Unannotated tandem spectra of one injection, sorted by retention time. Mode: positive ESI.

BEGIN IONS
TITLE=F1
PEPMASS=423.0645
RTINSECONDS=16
142.950 3
164.930 4
185.042 11
203.052 30
204.054 3
288.860 3
365.105 100
366.108 11
367.111 3
END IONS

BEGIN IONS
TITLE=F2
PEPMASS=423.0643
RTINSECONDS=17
135.003 2
142.950 3
164.928 5
185.041 10
186.047 2
203.053 27
204.060 4
365.040 2
365.107 100
366.110 11
END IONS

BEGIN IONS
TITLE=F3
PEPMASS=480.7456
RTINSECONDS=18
142.949 5
164.930 24
185.042 8
198.976 6
203.053 22
260.027 6
266.881 4
284.883 8
306.871 6
365.105 100
366.109 8
END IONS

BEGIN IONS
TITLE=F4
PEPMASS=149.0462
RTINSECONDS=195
75.026 32
91.057 28
115.002 67
133.013 100
END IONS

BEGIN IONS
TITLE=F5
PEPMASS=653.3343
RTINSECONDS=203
622.014 3
653.332 100
END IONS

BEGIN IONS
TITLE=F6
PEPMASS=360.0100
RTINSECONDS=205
161.063 100
233.068 84
251.075 95
321.122 82
357.668 81
END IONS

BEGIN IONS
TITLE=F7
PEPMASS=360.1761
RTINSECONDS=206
357.669 40
360.173 100
END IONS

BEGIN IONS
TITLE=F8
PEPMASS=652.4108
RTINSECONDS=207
89.060 43
117.089 4
131.069 5
133.085 100
134.090 7
177.113 46
221.140 5
265.162 4
353.209 4
415.254 4
441.269 4
635.381 27
636.383 10
637.383 4
652.414 16
END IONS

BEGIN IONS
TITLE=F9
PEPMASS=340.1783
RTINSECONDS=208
315.666 62
337.675 100
END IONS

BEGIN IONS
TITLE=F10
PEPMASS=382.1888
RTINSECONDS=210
207.052 18
379.683 22
382.189 100
END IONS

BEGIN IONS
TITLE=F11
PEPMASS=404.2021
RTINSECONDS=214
89.060 8
251.085 8
261.133 11
305.155 13
347.166 13
379.176 8
379.683 7
391.195 10
393.212 8
401.199 11
401.694 15
404.202 100
END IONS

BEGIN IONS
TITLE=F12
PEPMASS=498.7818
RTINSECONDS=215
89.060 52
111.044 48
133.087 100
155.072 27
173.078 41
243.113 29
251.076 36
261.125 58
287.147 30
305.158 36
349.187 85
350.188 27
393.213 78
415.197 26
437.241 35
476.238 67
476.737 36
477.218 33
END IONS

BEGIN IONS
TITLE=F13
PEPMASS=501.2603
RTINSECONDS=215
89.059 6
111.044 5
133.086 16
173.077 7
207.054 5
217.104 4
261.133 10
263.079 4
305.155 6
349.179 12
350.189 4
393.208 13
394.216 4
437.239 8
438.247 5
476.239 7
476.736 4
498.250 63
498.754 37
499.253 21
499.755 4
501.259 100
END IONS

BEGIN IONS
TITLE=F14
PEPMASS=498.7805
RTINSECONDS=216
89.061 35
111.047 43
133.086 100
155.072 31
177.114 43
217.107 17
233.071 18
243.126 32
261.132 41
305.161 25
349.187 49
393.208 48
394.211 27
437.235 24
476.231 46
END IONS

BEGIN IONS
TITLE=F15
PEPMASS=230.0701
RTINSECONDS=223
77.039 4
95.049 8
105.034 100
106.039 10
119.001 4
137.013 2
149.060 81
150.064 8
160.991 10
163.027 4
179.001 19
180.006 2
181.038 3
197.011 37
198.013 4
215.023 50
216.025 3
END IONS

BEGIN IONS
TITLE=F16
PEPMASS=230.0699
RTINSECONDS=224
95.049 6
105.034 100
106.035 7
149.060 89
150.064 15
160.992 6
163.031 3
179.000 11
197.011 20
215.023 27
216.030 3
END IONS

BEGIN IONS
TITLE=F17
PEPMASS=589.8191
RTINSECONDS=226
89.061 8
99.044 2
111.044 2
133.086 15
155.069 3
173.076 4
177.112 2
199.097 2
217.103 5
243.123 2
261.132 6
287.150 2
305.156 10
331.177 2
349.184 7
393.210 12
394.211 2
437.238 9
481.262 6
525.291 3
547.276 2
565.284 2
586.300 21
586.806 40
587.305 19
587.809 7
588.302 3
589.814 100
END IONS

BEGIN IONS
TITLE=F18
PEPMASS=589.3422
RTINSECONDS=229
87.047 28
89.061 69
99.044 7
111.044 10
131.072 13
133.086 100
134.095 8
137.061 7
151.097 8
155.070 22
157.085 8
175.095 10
177.111 41
195.125 10
199.095 16
239.148 10
243.117 14
261.135 7
283.176 8
287.150 9
331.175 14
349.186 17
375.199 7
393.217 8
437.239 12
586.302 63
586.808 36
587.306 19
END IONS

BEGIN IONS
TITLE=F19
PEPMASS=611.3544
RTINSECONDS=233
89.061 63
91.047 19
111.043 34
127.077 15
133.086 100
155.070 26
177.111 43
195.121 16
261.129 17
349.184 15
385.040 26
608.313 56
608.816 41
609.315 30
END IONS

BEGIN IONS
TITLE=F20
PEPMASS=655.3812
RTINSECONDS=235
87.045 13
89.061 52
90.064 7
111.043 7
133.086 100
134.093 11
137.061 10
155.070 12
175.096 6
177.112 36
195.123 8
199.096 8
221.140 7
239.148 8
243.124 14
261.131 10
283.174 12
287.146 11
305.159 10
327.204 7
331.177 7
349.182 10
375.200 8
437.234 7
481.259 20
652.346 51
652.842 31
653.346 25
END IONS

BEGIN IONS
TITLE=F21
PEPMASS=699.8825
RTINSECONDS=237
87.046 3
89.060 11
111.046 3
133.085 27
137.060 3
175.096 3
177.113 9
217.105 4
261.134 4
287.152 4
305.157 8
331.174 3
349.183 8
393.207 11
419.227 3
437.238 9
438.243 3
481.265 7
525.288 10
569.307 3
613.346 3
644.005 3
696.371 30
696.871 28
697.372 11
697.874 4
698.370 4
699.879 100
END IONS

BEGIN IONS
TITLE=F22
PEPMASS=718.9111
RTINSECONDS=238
89.059 49
99.044 8
133.086 100
134.089 9
155.069 11
157.086 7
175.097 9
177.110 26
199.094 10
221.133 9
239.147 11
261.133 23
283.170 9
284.183 8
287.145 8
305.163 15
327.197 9
331.178 9
349.185 23
393.209 25
394.219 9
437.236 30
438.240 12
463.258 10
481.258 30
525.287 32
569.314 11
613.343 11
END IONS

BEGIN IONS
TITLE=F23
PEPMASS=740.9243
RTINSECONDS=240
89.061 32
111.044 10
113.055 7
131.072 7
133.086 100
134.089 9
144.079 6
166.090 6
175.099 7
177.112 34
199.100 7
239.149 6
261.133 12
283.180 6
287.151 10
305.157 17
331.175 10
349.182 11
375.206 8
393.213 13
419.224 12
437.235 23
481.265 28
482.266 10
525.288 16
526.295 11
569.317 7
613.344 8
END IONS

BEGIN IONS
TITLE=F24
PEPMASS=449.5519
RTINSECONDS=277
160.993 4
178.999 5
197.012 12
215.024 17
261.110 3
313.091 5
447.294 100
END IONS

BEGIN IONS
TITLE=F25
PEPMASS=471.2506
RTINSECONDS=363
120.967 6
121.105 2
146.002 4
154.941 4
176.990 3
190.961 5
195.003 5
210.967 6
228.979 8
246.991 3
308.947 5
311.185 5
311.258 37
312.265 6
326.957 4
329.197 4
351.252 4
364.969 6
391.151 2
413.209 14
429.171 4
431.217 100
432.217 12
447.185 78
448.187 15
449.187 3
451.180 2
465.191 7
END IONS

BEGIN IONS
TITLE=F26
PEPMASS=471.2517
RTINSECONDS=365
195.002 11
228.979 5
308.947 5
311.201 4
311.259 36
312.264 12
351.258 5
364.971 7
391.145 4
413.202 7
429.175 5
431.218 100
432.221 14
447.182 41
448.186 10
465.188 6
END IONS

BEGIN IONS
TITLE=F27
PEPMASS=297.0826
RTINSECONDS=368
73.047 13
91.057 4
225.042 35
226.043 8
227.037 4
229.002 8
248.985 7
265.019 19
266.021 8
266.952 6
266.999 52
268.000 11
268.996 9
281.052 25
282.051 6
283.030 100
284.033 24
285.032 20
END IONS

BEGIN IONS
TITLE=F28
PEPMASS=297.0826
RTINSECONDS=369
73.044 6
91.060 5
225.045 43
227.021 7
265.018 16
265.135 6
266.998 61
267.993 9
268.993 6
281.051 19
282.047 7
283.029 100
284.031 28
285.022 16
END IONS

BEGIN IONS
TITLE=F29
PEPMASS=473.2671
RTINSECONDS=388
120.966 5
190.965 3
195.006 13
228.982 7
246.991 3
270.933 4
290.936 4
308.945 13
313.274 59
314.280 9
353.268 7
393.171 3
405.160 8
415.221 13
423.168 4
433.234 100
434.233 14
449.196 17
450.185 4
450.211 4
467.210 12
468.204 3
END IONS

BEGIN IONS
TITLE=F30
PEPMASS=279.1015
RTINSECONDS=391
136.931 7
152.060 11
154.940 7
165.070 7
166.075 7
167.085 100
168.092 9
177.071 23
178.078 51
179.084 36
180.090 5
194.072 18
195.080 66
196.085 13
205.070 19
206.082 6
223.075 24
224.077 7
END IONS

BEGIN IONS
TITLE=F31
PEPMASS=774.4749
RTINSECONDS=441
133.086 11
283.263 40
771.460 10
771.963 6
772.464 10
774.468 100
END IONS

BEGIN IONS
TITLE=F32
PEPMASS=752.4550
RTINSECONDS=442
89.061 11
133.085 8
177.113 9
283.264 35
284.267 10
349.192 5
749.447 16
749.947 15
750.435 7
752.449 100
END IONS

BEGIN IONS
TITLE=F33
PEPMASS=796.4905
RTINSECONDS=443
133.087 15
283.264 46
284.268 14
311.293 6
349.191 5
525.287 5
793.466 11
793.972 19
794.477 14
796.480 100
END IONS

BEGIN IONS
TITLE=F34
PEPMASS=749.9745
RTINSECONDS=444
133.085 22
177.107 10
283.262 100
284.271 17
END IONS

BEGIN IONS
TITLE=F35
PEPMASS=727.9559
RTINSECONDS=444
87.043 15
133.086 23
177.110 9
283.263 100
393.215 9
727.947 23
END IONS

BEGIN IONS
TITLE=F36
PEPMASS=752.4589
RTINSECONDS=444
89.061 5
133.086 10
177.114 6
283.175 3
283.264 38
284.267 9
311.296 2
749.438 13
749.945 12
750.450 6
752.453 100
END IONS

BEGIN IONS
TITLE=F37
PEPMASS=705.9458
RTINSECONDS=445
89.060 15
133.087 9
155.070 10
177.118 8
243.124 8
283.264 100
284.270 24
525.297 12
644.012 7
END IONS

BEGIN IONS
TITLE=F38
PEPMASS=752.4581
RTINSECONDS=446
87.045 2
89.058 3
133.086 11
137.052 3
177.111 4
261.130 3
283.263 54
284.263 5
393.213 2
437.234 3
481.263 4
525.288 3
613.346 2
749.445 20
749.943 20
750.457 10
750.954 4
752.451 100
END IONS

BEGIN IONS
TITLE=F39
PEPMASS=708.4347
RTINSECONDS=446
89.060 5
133.086 15
177.115 3
243.119 3
283.263 35
284.265 10
481.265 3
705.416 15
705.923 10
706.416 5
708.427 100
END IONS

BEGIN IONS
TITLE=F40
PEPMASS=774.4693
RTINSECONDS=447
89.062 8
133.085 6
137.060 2
175.098 2
177.111 4
221.139 2
283.177 4
283.264 49
284.265 6
287.143 2
349.182 3
375.207 3
393.210 2
419.231 2
481.261 4
653.340 2
730.442 2
771.457 10
771.963 13
772.456 5
772.953 4
774.467 100
END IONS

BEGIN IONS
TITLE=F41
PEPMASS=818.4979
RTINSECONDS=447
89.061 6
133.087 15
166.092 3
177.112 7
283.264 50
284.265 11
331.175 2
393.212 2
419.229 2
437.237 3
525.291 2
753.446 2
793.978 3
815.486 15
815.986 11
816.148 2
816.484 9
816.822 3
818.491 100
END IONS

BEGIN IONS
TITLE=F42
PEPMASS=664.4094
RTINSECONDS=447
89.061 5
133.087 10
184.071 6
211.035 4
283.264 60
284.264 10
309.280 4
339.288 9
622.029 11
661.396 26
661.898 15
662.395 9
664.403 100
END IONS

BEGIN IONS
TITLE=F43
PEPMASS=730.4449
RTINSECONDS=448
89.061 4
133.085 8
155.071 2
177.112 3
239.239 2
243.119 2
283.263 43
284.267 9
309.278 2
349.194 2
393.215 2
419.236 2
437.233 2
481.264 3
727.431 9
727.934 11
728.436 7
728.936 3
730.440 100
END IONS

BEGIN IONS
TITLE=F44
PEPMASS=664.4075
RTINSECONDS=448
89.060 4
133.085 9
177.113 4
184.073 3
239.148 3
283.263 56
284.267 11
285.278 3
309.278 3
339.290 6
393.210 4
437.229 4
622.026 11
661.396 17
661.893 11
662.386 6
662.888 5
664.402 100
END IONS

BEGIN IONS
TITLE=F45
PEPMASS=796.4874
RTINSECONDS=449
89.062 3
131.068 2
133.086 11
134.091 2
177.111 3
283.263 37
284.264 7
287.150 2
309.283 2
311.297 2
349.184 2
437.236 2
455.335 2
481.256 2
525.293 4
569.314 3
793.471 16
793.973 12
794.474 6
794.955 3
796.478 100
END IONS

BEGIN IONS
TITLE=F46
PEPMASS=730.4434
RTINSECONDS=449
89.063 5
111.043 2
133.085 10
137.056 2
175.096 3
177.112 3
283.199 2
283.263 55
284.269 11
285.266 3
287.148 2
309.278 2
327.207 2
349.185 2
393.208 2
481.255 2
525.382 2
597.305 2
708.409 2
727.426 20
727.932 19
728.431 10
728.935 4
730.439 100
END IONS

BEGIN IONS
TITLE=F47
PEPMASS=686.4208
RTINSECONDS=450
89.061 6
133.086 10
155.068 2
177.114 4
239.237 2
283.262 51
284.268 9
285.271 3
309.281 3
332.179 2
437.245 2
481.262 3
525.285 3
664.731 2
683.406 17
683.907 11
684.404 9
684.914 3
686.414 100
END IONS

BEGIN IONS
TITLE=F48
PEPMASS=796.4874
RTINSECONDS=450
89.062 5
133.086 15
177.114 5
255.238 2
261.132 2
283.264 49
284.266 12
291.232 2
305.160 2
309.283 2
311.293 2
481.266 3
525.274 2
619.303 2
729.939 2
730.442 2
793.473 15
793.978 14
794.496 8
796.478 100
END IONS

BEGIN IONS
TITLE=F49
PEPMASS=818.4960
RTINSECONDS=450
133.085 11
177.112 3
178.121 2
283.173 2
283.263 35
284.267 9
305.156 2
309.280 3
311.296 2
331.177 2
481.260 2
525.284 2
543.385 2
685.343 2
752.458 3
774.444 3
815.480 10
815.980 8
816.478 7
816.993 2
818.493 100
END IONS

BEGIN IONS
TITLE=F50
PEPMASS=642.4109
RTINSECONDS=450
133.088 12
243.121 7
283.265 100
284.267 18
287.151 5
309.281 22
310.286 7
620.699 6
639.376 33
639.880 18
640.370 6
END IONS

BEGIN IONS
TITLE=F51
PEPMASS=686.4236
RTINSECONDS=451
89.061 6
131.075 2
133.085 12
134.085 2
155.071 2
175.089 2
177.117 2
195.124 3
199.094 3
261.135 2
283.174 2
283.216 2
283.263 70
284.268 14
309.280 6
331.172 2
393.206 2
437.238 3
463.258 2
525.299 2
683.406 16
683.908 18
684.416 6
684.910 3
686.414 100
END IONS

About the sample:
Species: Leptospira
Acquired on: maXis
Method: C18 LC-MS/MS positive mode, maXis
Strain: Manilae
Medium: medium with vitamin B12
Dataset: Leptospira-media-test
MassIVE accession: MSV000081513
